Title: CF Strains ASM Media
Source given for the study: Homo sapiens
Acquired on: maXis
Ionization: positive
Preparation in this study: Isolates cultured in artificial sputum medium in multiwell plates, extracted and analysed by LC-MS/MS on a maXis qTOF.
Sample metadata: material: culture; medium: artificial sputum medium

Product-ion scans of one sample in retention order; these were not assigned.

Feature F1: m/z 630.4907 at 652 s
#m/z;int
241.0696;100
521.3082;98
221.0440;66
522.3129;45
239.0521;44
151.0726;37
409.1826;34
169.0502;34
223.0579;34
197.0823;26
195.0652;25
627.4669;22
295.1094;21
179.0682;21
297.1305;19
577.3829;19
120.1630;19
139.1077;18
194.0509;18
403.0255;16
313.1662;16
616.5234;15
308.0219;15
315.1440;15
269.2142;14
351.1827;14
373.6742;14
114.1286;13

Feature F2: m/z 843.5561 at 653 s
#m/z;int
843.5574;100
229.1411;77
841.0864;66
200.1236;63
145.0876;61
258.1627;61
203.1287;52
87.0426;50
841.5953;43
127.8390;34
99.0795;32
235.1661;31
841.5624;30
175.1332;28
206.0754;28
287.1902;27
840.6879;27
554.3938;26
675.6355;26
841.1798;26
408.2507;26
158.1187;26
450.2169;26
115.0736;25
335.1948;25
723.5439;24
840.6197;24
841.9901;24

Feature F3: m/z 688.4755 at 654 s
#m/z;int
688.4738;100
553.3916;16
576.3539;15
161.0845;14
577.3614;14
685.4482;13
313.1801;13
685.4102;12
559.5449;11
685.4232;11
158.1562;11
499.3931;11
655.3954;11
446.3070;10
446.3364;10
578.3893;10
171.1392;9
317.0218;9
334.0982;9
686.4380;9
227.0794;9
318.2512;9
315.1205;9
620.5231;9
264.2715;9
280.1852;9
634.5013;9
418.2520;9

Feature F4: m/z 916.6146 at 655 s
#m/z;int
916.6115;100
379.1941;14
914.6031;12
553.3893;12
365.1362;11
446.3327;10
132.1086;10
175.1387;10
332.1798;9
193.0945;9
327.2327;9
490.2493;9
741.5342;9
855.5999;9
865.2166;8
143.0771;8
809.9493;8
857.5978;8
254.9885;8
304.2837;8
408.1266;8
483.3635;8
572.3847;8
565.6324;7
852.5110;7
378.1885;7
438.2559;7
559.3480;7

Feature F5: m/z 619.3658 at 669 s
#m/z;int
619.3647;100
616.5765;28
449.2770;27
539.9987;27
455.9981;19
338.3411;19
128.0324;18
115.0864;18
271.9221;17
617.4496;17
268.3023;16
375.2560;16
87.0488;16
295.2118;15
416.9442;15
561.4512;15
433.3424;15
479.0333;15
561.3335;14
334.3112;14
438.2890;14
560.5284;14
511.3021;13
113.9887;13
268.2665;13
331.9483;13
517.4425;13
540.0582;13

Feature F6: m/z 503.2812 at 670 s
#m/z;int
503.2807;100
457.2794;31
150.1312;16
279.1716;16
221.9922;15
281.1413;14
500.3981;14
184.8885;13
197.0759;12
457.3482;12
501.3109;12
358.3649;11
404.3485;10
458.2730;10
501.5282;10
434.0132;10
501.3401;9
500.4603;9
295.1982;8
415.2414;8
170.0982;8
387.1710;8
500.5226;8
296.1793;8
399.2284;8
390.2593;8
501.4124;8
341.2124;7

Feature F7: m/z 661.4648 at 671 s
#m/z;int
661.4639;100
658.4998;17
477.3148;14
341.2092;9
153.0916;9
478.3170;7
507.3223;7
353.2536;7
480.3388;7
264.2635;7
251.1806;7
549.3336;7
659.4543;6
601.4426;6
479.3678;6
659.5007;6
117.0179;6
298.2075;6
576.4190;6
308.1479;6
490.3206;6
487.0364;6
503.4077;5
294.1707;5
193.1412;5
293.1725;5
302.9496;5
603.4652;5

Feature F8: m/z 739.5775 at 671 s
#m/z;int
308.1497;100
306.1317;30
290.1389;21
309.1530;16
280.1534;15
260.1254;13
324.1427;12
326.1585;12
682.4958;11
735.4394;11
251.0890;11
684.5165;11
288.1243;11
305.1688;10
244.1338;9
736.4461;9
632.4123;9
630.4034;9
739.5720;9
235.1325;8
737.5398;8
600.4945;8
278.1259;8
438.2803;8
261.1704;8
736.4988;8
184.0722;8
683.4753;8

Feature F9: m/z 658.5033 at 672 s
#m/z;int
477.3179;100
507.3303;42
655.4900;42
208.1321;39
656.4914;32
225.0747;28
478.3131;27
549.3419;25
157.1079;23
656.5328;23
339.2172;23
125.0849;22
179.1013;22
267.0596;22
198.0871;22
222.0807;22
489.3179;22
479.3264;21
243.0841;21
555.5461;21
235.1294;20
654.5963;20
322.9651;20
426.3850;20
197.0795;20
318.1340;20
476.3781;20
503.3765;19

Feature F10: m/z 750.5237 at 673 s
#m/z;int
747.4990;100
748.5255;87
746.5384;37
750.5282;37
251.0925;29
688.5028;25
689.5095;22
269.1001;22
687.4809;21
686.5159;14
575.3590;13
748.6376;13
637.4059;12
747.6428;11
270.0978;11
605.5513;11
323.2217;11
690.4931;10
381.9699;10
205.0861;10
667.5457;10
223.0931;9
576.3766;9
450.2121;8
233.0806;8
463.2111;8
285.1277;8
629.4701;8

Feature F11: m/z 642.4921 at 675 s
#m/z;int
211.0605;100
213.0770;85
325.2060;27
165.0649;25
391.2808;25
229.0711;23
193.0512;23
212.0653;19
125.0850;18
194.0569;18
311.2827;17
587.4282;17
505.4397;16
369.8002;15
151.1803;15
195.0647;15
60.9588;14
255.2297;14
278.2489;14
182.8319;14
454.3123;14
183.0647;13
617.2209;13
302.9604;13
217.0677;13
247.2427;13
193.0862;12
269.8773;12

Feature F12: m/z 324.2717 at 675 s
#m/z;int
324.2708;100
112.0235;15
100.0138;10
238.1080;8
266.2064;8
172.0430;8
298.1736;8
225.1069;8
233.9030;7
305.1546;7
282.3291;7
293.1526;7
113.0272;6
238.1540;6
143.9773;6
197.0145;4

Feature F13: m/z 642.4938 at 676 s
#m/z;int
211.0597;100
213.0757;76
165.0556;68
167.0681;57
193.0526;39
212.0606;29
640.4155;26
391.2777;26
229.0744;25
535.3035;24
475.3063;22
204.8077;20
265.3346;20
587.5164;19
640.9040;18
94.0732;17
466.8988;17
183.0673;17
282.2556;17
325.2055;17
187.8982;17
262.2481;17
413.2669;17
53.9832;17
353.2242;17
261.1644;16
163.0789;16
149.0615;16

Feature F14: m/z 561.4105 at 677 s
#m/z;int
559.5166;100
561.4108;66
559.3788;49
310.3110;18
295.3347;14
515.3168;13
364.1984;13
450.2894;12
227.0915;11
449.2854;11
207.9087;10
477.3944;10
115.0203;10
214.1924;10
244.8448;10
281.2986;10
337.1673;10
451.2964;10
544.9706;9
267.2617;9
309.3342;9
255.2296;9
536.5944;9
145.0334;9
219.0549;9
363.1824;9
413.3031;9
469.3156;9

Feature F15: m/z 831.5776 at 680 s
#m/z;int
831.5843;100
829.5745;93
828.5554;74
295.1196;57
334.1627;50
769.5355;37
514.2280;35
810.5601;33
270.1410;32
464.3010;31
184.0746;30
230.2146;29
326.7725;28
391.2061;28
574.3550;28
338.1201;27
478.3200;27
249.1110;26
664.4906;26
796.8435;26
497.1260;26
601.3041;26
246.1468;25
296.1186;25
337.1157;25
311.2090;25
775.5440;25
384.3987;25

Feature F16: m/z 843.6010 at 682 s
#m/z;int
843.6045;100
783.5870;29
840.4940;15
303.1991;14
841.7549;13
784.5807;13
203.1260;12
521.3339;10
318.2442;10
159.1177;9
124.0843;9
761.5826;9
727.4997;9
87.0413;9
342.1896;9
763.6078;9
658.5342;8
175.1280;8
324.1474;8
583.3797;8
339.2871;8
570.3981;8
787.5446;8
191.9332;8
254.1578;8
475.2815;8
496.9885;8
118.0827;8

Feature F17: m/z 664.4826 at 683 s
#m/z;int
661.4655;100
662.4669;86
225.0751;46
664.4800;39
601.4462;17
489.3152;12
550.3484;12
602.4457;11
226.0818;11
264.2656;10
660.5076;10
227.0926;9
181.0862;9
603.4623;9
243.0857;9
197.0746;8
551.3522;8
437.2177;8
297.1982;8
662.6279;8
320.1850;7
661.5806;7
604.4626;7
207.0649;7
548.3838;6
225.1545;6
549.3385;6
661.6392;6

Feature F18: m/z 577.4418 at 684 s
#m/z;int
577.4392;100
575.4216;61
517.4226;27
269.1738;22
253.1827;21
189.1605;21
127.0742;19
163.1523;16
466.3127;15
95.0880;15
225.1808;14
271.1839;14
216.9269;13
133.1179;12
313.3199;12
90.9813;12
459.4075;12
305.1681;12
113.0482;11
142.0919;11
154.0730;11
124.0400;11
155.0715;11
165.1632;11
515.4059;11
574.4670;11
405.2944;11
463.2967;11

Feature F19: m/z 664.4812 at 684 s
#m/z;int
661.4659;100
662.4680;53
225.0770;26
662.5335;23
602.4426;21
549.3436;20
664.4818;19
226.0790;16
227.0927;14
601.4386;14
490.3232;12
208.0654;11
207.0652;11
189.0551;11
603.4547;10
550.3258;10
197.0812;10
489.3156;9
153.0877;8
660.5098;8
243.0862;7
209.0825;7
377.1960;6
438.2233;6
604.4664;6
551.3571;5
229.0968;5
264.2726;5

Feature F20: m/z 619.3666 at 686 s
#m/z;int
619.3646;100
264.2664;39
245.0376;24
362.3153;23
475.9955;23
617.4571;21
174.0196;21
282.2775;21
274.0898;20
515.4816;20
456.0182;20
141.1622;19
262.0580;19
128.1133;18
212.0941;18
563.4199;18
323.1745;17
291.9351;17
264.3057;17
443.1170;17
226.9147;17
240.9659;17
540.0082;17
120.0739;16
559.5215;16
156.1403;15
437.2033;15
491.3014;15

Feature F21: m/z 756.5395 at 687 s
#m/z;int
756.5367;100
320.1488;23
184.0727;19
321.1535;12
697.5330;12
210.0756;11
146.9778;11
295.1198;11
753.5604;10
200.1182;9
229.1423;9
688.6293;9
502.3389;9
206.1441;9
407.2719;9
507.3099;9
245.1438;8
585.3862;8
490.2627;8
228.1684;8
551.5049;8
408.3156;8
644.4180;8
205.1350;8
520.2683;8
552.5146;8
669.5686;8
187.1415;8

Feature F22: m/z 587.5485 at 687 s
#m/z;int
587.5458;100
183.9465;15
277.8381;15
246.1750;15
408.3075;15
298.2936;14
346.2746;14
585.4482;14
585.3937;13
49.9741;13
188.0346;13
237.2010;13
242.8522;13
542.4495;13
327.0459;12
499.5315;12
212.1639;12
457.2973;12
245.1500;12
565.0891;12
184.8859;11
226.9570;11
447.4338;11
459.3221;11
185.1482;11
218.9227;11
280.2588;11
460.3247;11

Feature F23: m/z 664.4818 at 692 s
#m/z;int
664.4797;100
661.4633;93
662.4699;42
607.3854;21
660.5159;15
662.5999;14
453.3478;14
197.1148;13
177.1647;12
489.3242;12
226.9657;12
475.2987;11
500.7401;11
577.4698;11
311.3211;11
608.4024;10
325.2218;10
506.3897;10
631.4407;10
661.5405;10
273.2249;10
175.1280;10
309.2726;10
362.2321;10
601.4629;10
648.6294;10
382.4212;9
287.1793;9

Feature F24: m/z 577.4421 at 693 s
#m/z;int
577.4388;100
253.1778;30
207.1717;27
575.4161;24
87.0467;22
271.1899;21
235.1708;20
464.3069;18
109.0660;18
175.1146;17
517.4150;16
557.4865;16
426.1302;16
132.1060;14
127.0729;14
207.2095;14
363.2651;14
264.2730;14
191.1049;13
254.1842;13
352.1931;13
438.2798;12
195.7939;12
482.4101;12
190.2018;12
223.1720;12
263.2593;12
105.0696;12

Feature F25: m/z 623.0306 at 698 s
#m/z;int
623.0300;100
264.2691;55
477.9991;49
540.0085;42
558.0142;32
541.0027;31
455.9893;29
415.9728;27
265.2866;21
287.9477;21
282.2820;21
108.0492;19
380.2318;19
413.9805;19
136.1161;19
414.9614;19
283.2761;18
290.9220;18
340.3568;17
494.0500;17
621.4649;17
620.3553;17
351.9846;17
395.9652;16
536.0186;16
364.3537;16
411.9743;15
419.0409;15

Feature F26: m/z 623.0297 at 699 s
#m/z;int
540.0051;100
623.0293;62
353.9546;31
541.0080;30
121.0999;28
558.0154;27
253.3056;24
227.9221;22
476.0048;21
393.9652;20
456.0262;20
162.1334;20
274.9232;20
137.0222;19
395.9661;19
264.2680;19
375.9725;19
533.3944;19
311.9318;18
264.3058;17
289.9490;17
477.9903;17
542.0834;17
621.3927;17
253.2835;17
329.9568;17
208.9620;16
271.9680;16

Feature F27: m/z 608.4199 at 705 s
#m/z;int
608.4203;100
605.5129;4
264.2644;3
234.7367;3
323.2642;3
593.5644;3
279.2314;2
594.6594;2
592.7317;2
605.2534;2
380.3292;2
523.9199;2
199.1407;2
566.3702;2
588.6160;2
606.6195;2
606.3539;2
243.2860;2
308.3018;2
310.3575;2
589.6384;2
324.2513;2
193.1940;2
348.2951;2
389.2468;2
242.2856;2
591.2275;2
532.3896;2

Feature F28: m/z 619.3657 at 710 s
#m/z;int
619.3654;100
540.0096;37
616.5762;35
163.9201;31
264.2692;30
477.9839;29
483.9009;29
267.1216;28
87.0450;26
176.8897;25
430.2814;24
559.4793;24
576.7155;24
260.1661;23
540.1505;23
616.4875;23
274.9330;22
412.3257;22
522.1966;21
186.1257;21
252.2753;20
574.3644;20
573.3588;19
558.0112;18
282.2862;18
373.9670;18
494.3553;18
576.5103;18

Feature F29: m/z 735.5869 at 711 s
#m/z;int
391.2574;100
521.3967;55
392.2603;41
409.2693;36
735.5876;29
522.3962;27
279.1328;27
652.5281;23
251.1420;19
393.2676;18
577.4641;16
575.4131;16
184.0747;16
363.2657;15
623.4546;15
297.1378;14
733.6080;13
184.1115;13
364.2630;13
539.4810;13
260.1951;11
92.0711;10
288.2013;10
427.2708;10
253.8628;10
137.1037;10
316.9654;10
366.2841;10

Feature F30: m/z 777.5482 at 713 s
#m/z;int
777.5490;100
775.5314;72
774.6410;15
715.5058;11
748.1870;11
129.0740;10
131.0349;10
200.1213;10
247.0651;10
267.0811;10
433.3186;10
286.0998;10
260.1636;9
505.3157;9
483.4256;9
390.7589;9
663.4062;9
717.5133;9
474.3298;9
758.5480;9
487.4769;8
584.9907;8
237.0759;8
627.6468;8
619.5308;8
666.5690;8
265.0836;8
313.2118;8

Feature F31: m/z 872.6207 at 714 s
#m/z;int
872.6226;100
420.2052;29
870.6050;28
286.2713;18
258.1667;17
369.0025;16
292.2383;16
631.4824;16
755.5781;16
87.0434;16
692.4404;15
89.0485;15
615.8846;14
404.1814;13
582.7380;13
362.1666;13
441.1829;13
708.6398;13
577.4905;13
705.4684;13
760.5093;13
349.1533;12
661.6410;12
157.1259;12
305.0993;12
337.2296;12
546.3835;12
261.1668;12

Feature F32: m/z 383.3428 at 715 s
#m/z;int
383.3434;100
171.0892;15
227.1578;5
324.3232;5
158.0821;5
159.0916;5
111.1145;5
334.2826;4
212.1292;4
366.3302;4
105.0618;4
160.0923;4
264.8332;4
170.1010;4
325.2152;4
322.1539;4
172.0979;4
213.0770;4
241.0188;4
311.2480;4
172.1605;4
283.1583;4
355.3535;3
192.1153;3
381.2216;3
317.1924;3
327.2150;3
372.9841;3

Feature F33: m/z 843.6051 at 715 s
#m/z;int
843.6072;100
261.1728;32
260.1649;23
762.6020;20
200.1265;18
287.1798;16
117.0900;16
763.5980;14
215.1655;14
145.0839;14
801.4919;14
264.1866;14
87.0452;13
245.0910;13
107.0578;13
519.3486;12
733.4987;12
782.5720;12
264.2706;12
841.9753;12
520.6314;11
781.5714;11
111.0935;11
418.2690;11
520.3502;11
804.7198;11
246.0286;11
291.2160;10

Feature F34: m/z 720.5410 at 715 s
#m/z;int
720.5394;100
564.4288;30
609.4135;27
452.3066;24
608.4133;21
392.2766;20
548.3887;20
453.3084;18
261.1646;17
117.1085;16
462.0624;15
450.2725;14
84.8705;14
186.1287;14
307.1262;14
318.2802;14
610.4081;14
662.5406;13
166.1369;13
200.1239;13
391.3718;13
109.0975;12
157.1008;12
157.1282;12
203.1470;12
576.4888;12
262.1904;12
272.1520;12

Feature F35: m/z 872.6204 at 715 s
#m/z;int
872.6185;100
870.6127;60
811.7557;19
186.1260;17
203.1253;17
117.0934;16
133.0654;16
249.1125;16
101.0643;16
317.1534;16
636.1960;15
175.1331;15
207.1329;15
719.4859;15
145.0791;15
139.0683;15
420.2044;15
87.0421;14
360.8305;14
305.1341;14
430.2862;14
423.1491;14
532.3549;14
565.3776;14
812.6085;14
345.2785;13
431.0865;13
453.2809;13

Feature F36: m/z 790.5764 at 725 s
#m/z;int
790.5796;100
184.0713;32
133.0862;17
506.3192;17
618.3835;16
731.5421;15
229.0705;14
491.3293;14
788.6214;14
146.9867;12
486.1963;12
349.2017;12
786.5540;11
788.5161;11
312.1503;11
163.1605;11
118.0830;10
281.3053;10
606.4148;10
233.9856;10
340.2114;10
650.7848;10
350.1868;10
460.3170;10
479.4218;10
679.4822;10
325.1619;9
674.5995;9

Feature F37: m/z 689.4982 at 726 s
#m/z;int
689.4975;100
577.3778;27
216.9454;11
686.4343;10
209.2070;9
304.1944;9
89.0636;9
349.2800;9
514.2432;9
242.1068;8
582.3835;8
251.1219;8
212.9759;8
400.1158;8
687.4338;8
233.1716;7
241.0780;7
292.2726;7
576.3023;7
675.9431;7
205.1071;7
620.5461;7
353.1655;7
475.3309;7
90.9741;7
499.2973;7
566.6368;7
134.0881;6

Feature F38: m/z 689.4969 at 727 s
#m/z;int
689.4983;100
577.3708;27
578.3725;17
465.2488;10
466.2694;9
577.5010;8
686.4397;8
353.1275;6
136.1396;6
275.1971;6
407.1678;6
101.0703;5
240.0625;5
189.1238;5
448.3512;5
339.1485;5
687.4116;5
265.2507;5
407.4246;5
163.0714;5
321.2340;5
323.2537;5
241.0744;5
360.1738;5
579.3729;5
341.3045;5
552.1926;5
283.2587;4

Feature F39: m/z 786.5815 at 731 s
#m/z;int
786.5847;100
784.5768;65
184.0722;20
396.2789;17
421.2491;17
292.1393;16
647.6028;14
87.0423;13
674.4575;13
479.4252;13
337.1378;13
336.8423;13
336.1523;13
408.2753;13
173.1582;12
195.0718;12
251.0866;12
392.2135;12
194.9997;12
98.9847;11
223.0924;11
193.0863;11
729.5284;11
296.2238;11
279.0189;10
677.9738;10
256.8775;10
281.1013;10

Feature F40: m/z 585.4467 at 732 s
#m/z;int
585.4491;100
379.0162;35
582.5403;33
528.4845;33
259.0262;31
555.2280;28
327.3496;28
177.1226;27
312.2937;27
477.3296;26
551.3751;26
96.1066;26
217.0502;26
284.2597;25
403.2661;24
547.0333;23
582.8611;23
582.4312;23
291.9898;21
369.7966;20
128.9496;20
305.1547;20
329.1558;20
413.1781;20
493.8784;19
544.5024;19
582.2524;19
179.1788;19

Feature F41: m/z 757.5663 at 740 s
#m/z;int
757.5674;100
184.0746;16
645.4446;14
515.3959;8
755.4331;8
432.2334;7
577.4119;7
145.0835;7
526.8623;7
754.5413;7
532.3060;7
535.3143;7
630.5461;7
277.1421;6
149.0004;6
289.1429;6
698.5923;6
727.9491;6
755.5479;6
391.2920;6
634.6108;6
643.3641;6
711.5027;6
485.1998;6
659.3375;6
227.2350;5
495.2699;5
583.3549;5

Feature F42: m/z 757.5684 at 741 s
#m/z;int
757.5685;100
184.0707;15
645.4474;15
646.4518;10
691.5084;10
253.2009;8
690.4916;8
120.9707;7
184.0971;7
203.1280;7
433.2549;7
515.3903;7
238.2607;7
320.1154;7
261.1781;6
515.3187;6
115.0692;6
684.4213;6
259.2464;6
356.3951;6
752.6711;6
157.1253;6
306.2001;6
475.3719;6
164.0082;6
291.2220;6
226.9684;6
701.5664;6

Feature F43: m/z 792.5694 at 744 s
#m/z;int
790.5734;100
789.5426;78
792.5688;30
279.0826;28
788.5883;23
298.8845;20
730.5560;19
790.2415;19
120.9665;18
201.0640;18
251.0959;18
190.9212;17
305.2101;17
679.4494;16
216.9259;16
698.3676;16
507.3319;15
731.5521;15
179.1149;15
675.7651;15
675.6256;14
238.1049;14
680.1439;14
788.3707;14
281.1079;13
405.9488;13
479.4206;13
686.8948;13

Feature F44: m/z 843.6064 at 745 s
#m/z;int
843.6027;100
691.5085;20
783.6074;18
166.1010;17
268.1723;17
784.5836;16
278.9392;16
203.1286;15
159.0702;15
226.9539;14
321.2766;14
800.9742;14
617.4929;14
493.4545;13
118.0957;13
145.0862;13
312.2937;13
171.1785;12
184.8913;12
359.0313;12
645.6415;12
632.4658;12
661.0265;12
87.0414;12
562.2385;12
822.2154;12
824.6910;12
840.8392;11

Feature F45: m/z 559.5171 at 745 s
#m/z;int
559.5167;100
226.9480;71
557.5114;69
284.1625;55
385.4091;51
494.8420;51
526.0243;47
206.8926;46
426.6896;45
513.3452;45
281.2981;42
273.1760;41
114.9117;39
366.9961;39
536.3876;39
433.1813;38
210.9611;35
276.1706;34
515.3151;34
304.2179;32
403.2222;31
238.9462;30
501.1945;29
283.2585;29
281.1747;28
354.9750;28
287.1324;27
516.3220;27

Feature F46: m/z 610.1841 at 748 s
#m/z;int
355.0709;100
239.0960;53
285.0112;29
221.0822;29
299.0632;28
184.8913;24
147.0669;22
281.0535;22
356.0686;22
266.9948;20
167.0582;19
301.0605;18
286.0086;18
491.0642;18
344.9808;16
304.0308;14
149.0451;14
278.2823;13
418.9935;13
249.1470;13
339.0715;13
402.9669;13
224.2400;13
240.1000;12
590.5563;12
324.2856;12
150.0481;12
272.9691;11

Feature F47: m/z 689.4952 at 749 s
#m/z;int
689.4955;100
577.3707;20
579.3845;13
241.0693;9
560.5045;9
578.3754;7
577.4320;7
686.4236;6
561.5027;5
223.0561;5
465.2520;5
687.5435;4
197.0813;4
686.6050;4
466.2510;4
111.0745;3
579.8177;3
560.3494;3
242.2826;3
300.2296;3
468.2481;3
102.0959;3
278.8625;3
123.1208;3
155.0740;3
151.0773;3
163.0356;3
587.2751;3

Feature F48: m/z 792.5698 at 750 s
#m/z;int
790.5746;100
792.5677;55
789.5498;51
678.4487;18
679.4510;17
618.4273;15
788.5914;15
216.1051;14
394.1958;13
261.1096;12
297.0953;12
628.9605;12
153.0877;11
621.4255;11
243.1587;11
605.5228;11
664.4800;10
317.2024;10
131.0438;10
590.5349;10
148.1138;10
163.1473;10
354.2671;10
620.4299;10
275.1835;9
290.2259;9
497.2233;9
561.4510;9

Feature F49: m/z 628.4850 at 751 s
#m/z;int
560.5002;100
561.4991;51
560.5753;15
288.0522;11
313.1614;9
318.1552;9
562.5061;9
562.5580;9
564.7289;9
304.1064;9
158.9696;8
245.1152;8
396.9947;8
217.0586;7
230.9811;7
596.3854;7
228.9463;7
223.1009;7
341.2045;7
561.6861;7
115.0863;7
506.8434;7
264.2714;7
269.2405;7
529.5809;7
491.4200;6
559.2296;6
389.1677;6

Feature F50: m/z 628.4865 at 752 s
#m/z;int
560.4989;100
561.5012;41
562.5042;11
518.3549;8
159.1173;7
116.0778;7
275.1598;6
576.1796;6
219.1014;6
266.2348;5
560.4166;5
326.2436;5
561.6005;5
257.2496;5
535.4839;5
561.7936;5
547.0316;5
299.0590;5
283.2576;5
571.4512;5
214.0290;4
173.0242;4
226.9504;4
429.2213;4
534.2427;4
562.5667;4
197.2149;4
519.3466;4

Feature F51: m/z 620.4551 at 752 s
#m/z;int
560.4971;100
561.4994;41
617.4666;32
618.5913;21
477.9856;18
540.0074;14
618.4700;14
562.5071;14
618.5435;12
264.2641;11
456.0045;11
617.5679;11
191.1405;10
618.7264;10
233.2400;10
369.3979;10
226.8753;10
299.0659;10
321.2363;10
82.9437;9
264.2987;9
324.3291;9
618.1530;9
227.1299;8
292.2301;8
158.9594;8
561.4121;8
562.4266;8
